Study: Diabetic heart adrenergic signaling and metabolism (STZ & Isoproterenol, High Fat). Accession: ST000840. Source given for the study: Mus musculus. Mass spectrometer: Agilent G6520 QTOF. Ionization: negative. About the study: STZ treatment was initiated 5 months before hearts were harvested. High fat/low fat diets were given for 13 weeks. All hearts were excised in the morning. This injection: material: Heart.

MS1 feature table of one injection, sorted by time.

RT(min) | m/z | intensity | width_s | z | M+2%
18.47 | 189.078 | 9.1e2 | 8 | - | -
18.47 | 347.097 | 8.4e2 | 7 | - | -
18.49 | 289.911 | 1.5e3 | 20 | - | -
18.49 | 159.845 | 9.4e2 | 18 | - | -
18.49 | 418.236 | 9.2e2 | 16 | - | -
18.50 | 450.314 | 1.5e3 | 25 | - | -
18.50 | 174.056 | 1.2e3 | 9 | - | -
18.50 | 477.272 | 1.1e3 | 6 | - | -
18.50 | 191.056 | 1.1e3 | 13 | - | -
18.50 | 432.270 | 9.8e2 | 30 | - | -
18.50 | 259.982 | 9.0e2 | 6 | - | -
18.50 | 529.291 | 8.7e2 | 33 | - | -
18.50 | 318.146 | 7.2e2 | 16 | - | -
18.52 | 370.871 | 9.4e2 | 24 | - | -
18.53 | 297.825 | 1.0e3 | 35 | - | -
18.53 | 203.088 | 8.9e2 | 11 | - | -
18.53 | 445.272 | 7.3e2 | 17 | - | -
18.53 | 546.316 | 7.1e2 | 10 | - | -
18.55 | 209.934 | 1.5e3 | 10 | - | -
18.55 | 161.044 | 1.2e3 | 12 | - | -
18.55 | 212.930 | 7.9e2 | 11 | - | -
18.55 | 195.034 | 7.2e2 | 33 | - | -
18.57 | 263.008 | 1.4e3 | 63 | - | -
18.57 | 499.286 | 7.9e2 | 17 | - | -
18.57 | 256.963 | 7.9e2 | 10 | - | -
18.57 | 671.341 | 6.9e2 | 28 | - | -
18.58 | 339.034 | 1.3e3 | 10 | - | -
18.58 | 365.889 | 9.5e2 | 11 | - | -
18.58 | 352.861 | 9.5e2 | 58 | - | -
18.58 | 161.048 | 8.4e2 | 12 | - | -
18.58 | 474.264 | 7.3e2 | 14 | - | -
18.60 | 490.297 | 9.9e2 | 6 | - | -
18.62 | 145.051 | 1.3e3 | 6 | - | -
18.62 | 504.302 | 1.2e3 | 10 | - | -
18.62 | 116.962 | 1.2e3 | 10 | - | -
18.62 | 147.030 | 1.1e3 | 6 | - | -
18.62 | 309.100 | 9.6e2 | 14 | - | -
18.63 | 250.985 | 1.1e3 | 9 | - | -
18.63 | 177.039 | 9.3e2 | 23 | - | -
18.63 | 419.277 | 8.7e2 | 11 | - | -
